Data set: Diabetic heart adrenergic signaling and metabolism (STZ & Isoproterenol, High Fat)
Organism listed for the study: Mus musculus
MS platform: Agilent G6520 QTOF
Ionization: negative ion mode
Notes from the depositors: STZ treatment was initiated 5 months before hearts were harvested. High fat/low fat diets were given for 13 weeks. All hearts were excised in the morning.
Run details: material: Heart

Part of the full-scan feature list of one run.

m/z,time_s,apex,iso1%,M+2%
270.882,891,1.0e3,-,-
607.348,891,9.5e2,-,-
531.272,891,9.0e2,-,-
116.920,891,7.8e2,-,-
643.334,892,7.4e2,-,-
619.316,892,7.1e2,-,-
421.203,892,7.1e2,-,-
1004.970,893,6.8e2,-,-
341.011,894,8.9e2,-,-
663.327,894,6.6e2,-,-
675.327,895,8.2e2,-,-
211.064,896,1.2e3,-,-
446.229,896,9.4e2,-,-
486.233,896,9.2e2,-,-
471.241,896,8.6e2,-,-
490.266,897,1.2e3,-,-
591.303,897,8.0e2,-,-
291.084,897,7.5e2,-,-
219.830,897,7.2e2,-,-
471.246,897,7.2e2,-,-
346.070,897,7.0e2,-,-
235.098,897,6.8e2,-,-
693.941,897,6.5e2,-,-
259.964,898,8.7e2,-,-
415.156,898,7.6e2,-,-
248.030,898,7.4e2,-,-
278.138,899,1.0e3,-,-
514.257,899,1.0e3,-,-
474.252,899,8.2e2,-,-
208.056,899,8.1e2,-,-
294.874,899,6.9e2,-,-
293.876,899,6.8e2,-,-
618.316,900,8.0e2,-,-
519.265,901,7.8e2,-,-
490.260,902,1.2e3,-,-
390.107,902,9.5e2,-,-
402.118,902,7.9e2,-,-
257.804,902,6.7e2,-,-
235.909,903,7.2e2,-,-
317.076,904,1.1e3,-,-
582.340,904,1.1e3,-,-
304.151,904,1.0e3,-,-
546.288,904,7.4e2,-,-
545.262,904,6.9e2,-,-
329.076,905,1.1e3,-,-
514.268,905,9.5e2,-,-
195.797,905,7.0e2,-,-
299.805,905,7.0e2,-,-
546.279,905,6.9e2,-,-
347.191,906,1.0e3,-,-
637.325,906,9.6e2,-,-
278.140,906,7.9e2,-,-
643.326,906,7.1e2,-,-
518.265,906,6.8e2,-,-
275.090,907,1.1e3,-,-
516.265,907,8.5e2,-,-
255.806,907,6.9e2,-,-
431.254,908,8.3e2,-,-
409.256,908,7.4e2,-,-
464.254,908,6.9e2,-,-
663.332,908,6.4e2,-,-
445.235,909,9.1e2,-,-
531.274,909,8.9e2,-,-
727.330,909,7.8e2,-,-
333.155,909,6.4e2,-,-
172.819,910,9.0e2,-,-
474.236,910,8.8e2,-,-
532.279,910,8.1e2,-,-
516.271,910,7.8e2,-,-
417.254,910,7.1e2,-,-
661.337,910,7.1e2,-,-
436.259,910,7.1e2,-,-
544.274,910,6.7e2,-,-
358.137,911,7.5e2,-,-
389.100,911,7.5e2,-,-
176.888,911,7.3e2,-,-
637.317,912,1.2e3,-,-
432.245,912,1.1e3,-,-
366.868,912,1.1e3,-,-
477.259,913,1.2e3,-,-
208.058,913,8.5e2,-,-
619.320,913,8.0e2,-,-
458.202,913,7.7e2,-,-
636.325,913,7.2e2,-,-
418.214,914,1.1e3,-,-
402.124,914,9.2e2,-,-
252.995,914,9.2e2,-,-
402.978,914,8.6e2,-,-
565.284,914,8.0e2,-,-
464.263,915,8.1e2,-,-
547.279,915,8.0e2,-,-
290.893,915,7.3e2,-,-
691.952,915,7.0e2,-,-
697.318,915,6.7e2,-,-
321.181,915,6.5e2,-,-
174.048,916,1.3e3,-,-
312.888,916,1.1e3,-,-
502.241,916,8.9e2,-,-
460.209,916,8.3e2,-,-
195.019,916,7.7e2,-,-
